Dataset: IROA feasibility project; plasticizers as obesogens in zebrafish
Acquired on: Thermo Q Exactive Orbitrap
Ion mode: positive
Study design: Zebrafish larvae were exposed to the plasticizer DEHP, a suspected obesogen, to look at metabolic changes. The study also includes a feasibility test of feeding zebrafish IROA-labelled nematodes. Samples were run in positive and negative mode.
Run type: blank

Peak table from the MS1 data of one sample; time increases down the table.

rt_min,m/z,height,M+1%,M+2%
8.65,201.096,2.2e4,-,-
8.65,221.609,2.9e4,-,-
8.65,72.009,2.8e4,-,-
8.66,151.041,2.3e4,-,-
8.66,191.070,1.8e4,-,-
8.66,144.031,4.5e4,-,-
8.66,168.054,2.2e4,-,-
8.66,251.007,1.7e4,-,-
8.67,271.115,5.5e4,-,-
8.67,102.063,5.4e4,-,-
8.67,177.040,3.8e4,-,-
8.67,132.523,3.6e4,-,-
8.67,150.044,2.6e4,-,-
8.67,90.550,6.3e4,-,-
8.67,102.008,6.1e4,-,-
8.67,81.502,1.6e4,-,-
8.68,83.517,5.3e4,-,-
8.70,73.532,6.7e4,-,-
8.70,329.157,2.4e4,-,-
8.70,146.096,3.7e4,-,-
8.70,176.143,2.4e4,-,-
8.70,459.255,1.8e4,-,-
8.71,83.037,5.6e4,-,-
8.71,83.517,6.7e4,-,-
8.71,212.141,3.7e4,-,-
8.71,137.132,2.1e4,-,-
8.72,139.052,1.0e5,-,-
8.72,221.609,5.5e4,31,-
8.72,385.218,2.8e4,-,-
8.72,361.190,3.4e4,-,-
8.72,153.050,1.9e4,-,-
8.73,181.099,8.4e4,29,-
8.73,201.096,6.0e4,19,-
8.74,285.130,2.8e4,-,-
8.74,245.137,2.9e4,-,-
8.74,110.009,2.6e4,-,-
8.74,212.118,1.9e4,-,-
8.74,205.133,1.6e4,-,-
8.74,81.014,2.5e4,-,-
8.75,90.548,8.5e4,-,-
8.75,155.060,1.6e4,-,-
8.75,102.061,8.0e4,-,-
8.75,155.070,5.6e4,-,-
8.75,83.037,4.4e4,-,-
8.75,169.998,3.6e4,-,-
8.76,83.517,6.2e4,-,-
8.76,92.024,2.9e4,-,-
8.76,73.532,6.8e4,-,-
8.76,109.065,1.6e4,-,-
8.77,156.049,3.5e4,-,-
8.77,238.114,3.4e4,-,-
8.77,459.255,2.6e4,-,-
8.78,147.044,4.5e4,-,-
8.78,99.505,2.7e4,-,-
8.78,102.007,7.5e4,-,-
8.78,177.134,2.0e4,-,-
8.79,247.084,4.6e4,-,-
8.79,145.122,3.8e4,-,-
8.79,193.083,2.9e4,-,-
8.79,83.085,2.4e4,-,-
8.79,128.546,2.2e4,-,-
8.79,98.008,1.7e4,-,-
8.79,158.552,1.7e4,-,-
8.79,90.507,6.5e4,-,-
8.79,102.509,3.8e4,-,-
8.79,142.572,3.5e4,-,-
8.79,119.054,3.3e4,-,-
8.79,99.557,3.1e4,-,-
8.79,229.121,1.7e4,-,-
8.79,122.059,1.6e4,-,-
8.79,121.557,1.1e5,-,-
8.79,201.088,7.5e4,-,-
8.79,101.096,6.0e4,-,-
8.79,130.086,4.3e4,-,-
8.79,91.529,2.4e4,-,-
8.79,146.499,2.1e4,-,-
8.79,81.045,1.8e4,-,-
8.80,142.123,7.0e4,-,-
8.80,255.943,4.5e4,-,-
8.80,103.532,2.9e4,-,-
8.80,131.064,2.3e4,-,-
8.80,184.123,2.1e4,-,-
8.80,140.054,5.8e4,-,-
8.80,108.536,4.6e4,-,-
8.80,167.557,3.1e4,-,-
8.80,172.996,2.6e4,-,-
8.80,188.128,2.2e4,-,-
8.80,103.526,1.7e4,-,-
8.80,88.509,1.7e4,-,-
8.81,91.542,2.8e4,-,-
8.81,168.010,1.6e4,-,-
8.82,99.014,7.9e4,-,-
8.82,217.133,7.1e4,14,-
8.82,113.518,1.8e4,-,-
8.82,73.532,6.1e4,-,-
8.82,95.086,2.4e4,-,-
8.83,459.254,2.1e4,-,-
8.83,103.508,1.7e4,-,-
8.84,329.156,2.4e4,-,-
8.84,99.526,1.7e4,-,-
8.84,183.101,2.0e4,-,-
8.85,83.517,6.2e4,-,-
8.85,81.014,2.5e4,-,-
8.85,187.144,1.6e4,-,-
8.86,197.115,5.5e4,-,-
8.86,205.133,2.4e4,-,-
8.87,175.133,4.0e4,-,-
8.87,146.499,2.1e4,-,-
8.87,251.125,2.0e4,-,-
8.87,90.505,7.4e4,-,-
8.87,169.009,2.1e4,-,-
8.88,129.052,2.3e4,-,-
8.89,285.130,2.8e4,-,-
8.90,245.137,9.8e4,11,-
8.90,171.564,4.2e4,-,-
8.90,280.174,2.1e4,-,-
8.90,225.110,2.0e4,-,-
8.90,102.007,8.8e4,-,-
8.90,227.128,2.4e4,-,-
8.90,223.130,2.4e4,-,-
8.91,92.024,2.3e4,-,-
8.91,99.505,2.5e4,-,-
8.92,77.999,4.4e4,-,-
8.92,110.009,2.4e4,-,-
8.92,182.190,1.9e4,-,-
8.92,108.081,1.6e4,-,-
8.92,179.063,8.6e4,13,-
8.93,83.037,6.4e4,-,-
8.93,73.532,6.5e4,-,-
8.93,118.984,1.8e4,-,-
8.93,103.526,1.6e4,-,-
8.94,271.115,7.0e4,14,-
8.94,234.133,5.5e4,-,-
8.94,77.999,4.0e4,-,-
8.94,262.165,2.3e4,-,-
8.94,363.237,4.9e4,22,-
8.94,345.227,2.7e4,-,-
8.94,85.076,1.9e4,-,-
8.94,201.096,3.3e4,-,-
8.94,82.019,3.1e4,-,-
8.94,146.499,2.1e4,-,-
8.95,90.503,8.0e4,-,-
8.95,213.185,3.6e4,-,-
8.95,126.005,1.8e4,-,-
8.95,177.164,6.1e4,-,-
8.95,195.174,4.5e4,-,-
8.96,174.091,2.1e4,-,-
8.96,365.119,9.1e4,20,-
8.96,326.253,4.3e4,12,-
8.96,343.138,1.6e4,-,-
8.97,331.208,1.1e5,16,-
8.97,73.532,6.6e4,-,-
8.97,83.517,6.0e4,-,-
8.97,70.514,4.4e4,-,-
8.97,285.130,3.4e4,-,-
8.98,83.037,5.2e4,-,-
8.98,81.014,2.4e4,-,-
8.99,83.536,6.7e4,-,-
8.99,154.058,1.6e4,-,-
8.99,129.127,1.2e5,-,-
8.99,207.099,2.4e4,-,-
8.99,99.506,2.3e4,-,-
9.00,83.517,6.9e4,-,-
9.00,99.558,3.1e4,-,-
9.00,109.022,9.7e4,-,-
9.00,273.954,2.0e4,-,-
9.00,102.970,1.8e4,-,-
9.01,134.072,1.8e4,-,-
9.01,215.127,1.6e4,-,-
9.01,111.117,3.5e4,-,-
9.02,363.237,6.9e4,20,-
9.02,201.096,4.0e4,-,-
9.02,221.609,8.7e4,-,-
9.02,73.532,7.4e4,-,-
9.02,94.521,5.4e4,-,-
9.02,291.194,3.0e4,-,-
9.02,385.218,3.0e4,-,-
9.02,346.231,2.1e4,-,-
9.02,126.005,1.7e4,-,-
9.03,252.217,3.0e4,-,-
9.03,235.093,2.2e4,-,-
9.03,81.014,2.0e4,-,-
9.04,224.185,9.7e4,15,-
9.04,83.038,4.7e4,-,-
9.04,130.492,2.8e4,-,-
9.04,151.096,2.0e4,-,-
9.05,83.517,5.8e4,-,-
9.05,145.122,2.1e4,-,-
9.06,102.006,8.5e4,-,-
9.06,329.156,1.9e4,-,-
9.06,73.532,6.5e4,-,-
9.06,327.217,3.1e4,-,-
9.06,222.110,2.9e4,-,-
9.07,345.226,9.4e4,-,-
9.07,380.264,5.7e4,23,-
9.07,309.205,2.5e4,-,-
9.07,232.170,1.9e4,-,-
9.08,177.127,6.2e4,-,-
9.08,99.014,7.2e4,-,-
9.09,90.020,1.7e4,-,-
9.09,90.550,7.7e4,-,-
9.09,99.558,2.2e4,-,-
9.09,100.014,1.7e4,-,-
9.10,99.526,2.0e4,-,-
9.11,77.999,4.4e4,-,-
9.11,70.514,4.2e4,-,-
9.11,363.236,4.8e4,29,-
9.12,73.532,6.5e4,-,-
9.12,107.032,1.6e4,-,-
9.13,83.517,6.3e4,-,-
9.13,99.014,8.4e4,-,-
9.13,81.015,1.7e4,-,-
9.14,83.536,6.8e4,-,-
9.14,73.532,6.6e4,-,-
9.14,201.112,1.9e4,-,-
9.15,81.014,2.2e4,-,-
9.15,99.506,2.0e4,-,-
9.15,329.156,1.9e4,-,-
9.15,88.509,1.8e4,-,-
9.16,73.532,6.6e4,-,-
9.16,85.076,1.8e4,-,-
9.16,223.130,3.0e4,-,-
9.17,441.244,4.1e4,-,-
9.17,118.047,1.6e4,-,-
9.17,113.518,1.8e4,-,-
9.18,183.138,2.8e4,-,-
9.18,167.107,2.2e4,-,-
9.18,279.156,3.3e4,-,-
9.18,134.991,1.7e4,-,-
9.19,177.113,2.2e4,-,-
9.19,110.522,1.4e5,-,-
9.19,269.135,7.1e4,18,-
9.20,83.517,7.0e4,-,-
9.20,81.014,2.8e4,-,-
9.21,199.130,7.0e4,8,-
9.21,102.063,6.6e4,-,-
9.21,177.148,5.3e4,-,-
9.21,296.969,1.9e4,-,-
9.22,70.514,4.2e4,-,-
9.22,99.559,1.9e4,-,-
9.22,167.070,1.7e4,-,-
9.22,219.137,6.9e4,19,-
9.22,227.127,1.6e4,-,-
9.23,277.141,7.5e4,20,-
9.23,134.546,3.6e4,-,-
9.23,209.117,3.5e4,-,-
9.23,281.172,3.4e4,-,-
9.23,157.122,2.7e4,-,-
9.23,181.122,1.9e4,-,-
9.23,190.003,1.6e4,-,-
9.23,143.106,6.6e4,-,-
9.23,268.085,4.8e4,-,-
9.23,139.111,3.1e4,-,-
9.23,175.573,2.9e4,-,-
9.23,221.114,2.8e4,-,-
9.24,91.524,1.0e5,-,-
9.24,251.184,4.6e4,-,-
9.24,268.212,4.5e4,-,-
9.24,153.091,3.7e4,-,-
9.24,273.167,2.5e4,-,-
9.24,97.101,1.9e4,-,-
9.24,152.557,1.7e4,-,-
9.24,101.509,1.7e4,-,-
9.24,147.071,1.7e4,-,-
9.24,211.094,3.4e4,-,-
9.24,144.053,1.9e4,-,-
9.24,206.139,1.6e4,-,-
9.25,77.998,4.3e4,-,-
9.25,81.015,2.1e4,-,-
9.25,132.531,1.9e4,-,-
9.25,113.096,1.6e4,-,-
9.26,83.037,5.9e4,-,-
9.26,73.532,6.5e4,-,-
9.26,344.242,1.8e4,-,-
9.27,91.504,3.2e4,-,-
9.27,82.519,2.5e4,-,-
9.27,137.096,2.1e4,-,-
9.27,81.539,1.9e4,-,-
9.27,141.127,1.9e4,-,-
9.27,152.036,1.6e4,-,-
9.28,93.024,3.2e4,-,-
9.28,92.024,2.8e4,-,-
9.28,135.044,1.6e4,-,-
9.29,159.101,1.6e4,-,-
9.29,73.532,6.0e4,-,-
9.29,441.244,2.6e4,-,-
9.29,99.506,1.9e4,-,-
9.30,173.117,2.7e4,-,-
9.30,195.099,2.1e4,-,-
9.30,147.062,2.0e4,-,-
9.31,83.517,7.2e4,-,-
9.31,223.169,1.6e4,-,-
9.32,99.055,9.6e4,-,-
9.32,150.127,2.5e4,-,-
9.32,111.055,2.0e4,-,-
9.32,91.524,9.3e4,-,-
9.32,102.006,8.4e4,-,-
9.32,90.506,6.0e4,-,-
9.32,110.009,2.9e4,-,-
9.33,115.123,1.6e4,-,-
9.34,205.059,4.2e4,-,-
9.34,82.019,3.7e4,-,-
9.35,83.536,6.2e4,-,-
9.35,184.485,2.3e4,-,-
9.35,155.047,2.5e4,-,-
9.35,118.047,1.6e4,-,-
9.35,239.125,1.6e4,-,-
9.36,132.110,4.4e4,-,-
9.36,103.532,3.4e4,-,-
9.37,156.067,1.1e5,14,-
9.37,144.559,1.0e5,-,-
9.37,73.532,6.5e4,-,-
9.37,223.093,2.5e4,-,-
9.37,241.068,1.7e4,-,-
9.37,222.170,1.1e5,11,-
9.37,83.038,5.2e4,-,-
9.37,234.169,1.9e4,-,-
9.37,161.059,1.9e4,-,-
9.37,100.014,1.8e4,-,-
9.37,98.008,1.7e4,-,-
9.37,220.154,1.6e4,-,-
9.37,201.112,8.3e4,-,-
9.37,229.084,3.7e4,-,-
9.37,100.011,2.6e4,-,-
9.37,91.542,2.5e4,-,-
9.37,103.507,1.9e4,-,-
9.38,135.554,5.0e4,-,-
9.38,90.020,1.8e4,-,-
9.38,111.519,3.2e4,-,-
9.38,157.045,1.9e4,-,-
9.39,102.008,6.6e4,-,-
9.39,70.514,4.5e4,-,-
9.39,256.168,4.4e4,25,-
9.39,97.028,1.7e4,-,-
9.39,149.552,1.8e4,-,-
9.39,128.971,1.6e4,-,-
9.40,90.506,6.8e4,-,-
9.40,100.533,2.3e4,-,-
9.40,111.055,2.0e4,-,-
9.41,73.532,6.9e4,-,-
9.41,155.504,3.7e4,-,-
9.41,251.125,2.6e4,-,-
9.41,211.169,5.8e4,10,-
9.41,88.521,2.0e4,-,-
9.42,99.014,7.3e4,-,-
9.42,83.517,6.6e4,-,-
9.42,85.076,2.1e4,-,-
9.42,239.162,1.8e4,-,-
9.43,102.006,9.2e4,-,-
9.43,99.505,2.2e4,-,-
9.43,106.539,2.8e4,-,-
9.43,171.138,2.6e4,-,-
9.44,168.016,1.0e5,-,-
9.44,102.063,9.7e4,-,-
9.44,245.137,3.9e4,-,-
9.44,99.559,1.9e4,-,-
9.44,83.038,4.1e4,-,-
9.44,309.205,1.6e4,-,-
9.45,267.120,2.4e4,-,-
9.45,83.517,6.6e4,-,-
9.46,73.532,6.7e4,-,-
9.46,116.107,2.0e4,-,-
9.46,384.295,9.2e4,25,-
9.46,171.005,4.8e4,-,-
9.47,83.517,6.7e4,-,-
9.47,367.269,6.4e4,-,-
9.47,115.050,1.9e4,-,-
9.47,186.019,7.1e4,-,-
9.47,389.251,6.8e4,24,-
9.47,77.998,4.2e4,-,-
9.47,183.101,3.0e4,-,-
9.47,216.159,2.1e4,-,-
9.47,203.111,2.1e4,-,-
9.48,345.226,9.2e4,21,-
9.48,155.059,3.3e4,-,-
9.48,99.080,1.8e4,-,-
9.48,212.604,3.1e4,-,-
9.50,239.125,6.5e4,-,-
9.50,367.209,2.2e4,-,-
9.50,126.005,1.9e4,-,-
9.50,211.095,1.8e4,-,-
9.50,91.524,9.3e4,-,-
9.50,113.017,4.9e4,-,-
9.50,441.244,2.6e4,-,-
9.50,175.057,2.1e4,-,-
9.50,151.005,1.7e4,-,-
9.50,89.107,1.7e4,-,-
9.51,184.115,8.8e4,-,-
9.51,73.532,6.0e4,-,-
9.51,309.205,1.8e4,-,-
9.51,142.505,1.7e4,-,-
9.51,327.217,6.2e4,19,-
9.51,101.509,1.7e4,-,-
9.52,90.507,6.4e4,-,-
9.52,277.141,2.0e4,-,-
9.53,83.536,7.3e4,-,-
9.53,291.194,2.4e4,-,-
9.53,167.107,1.7e4,-,-
9.53,141.091,6.6e4,-,-
9.54,83.517,7.1e4,-,-
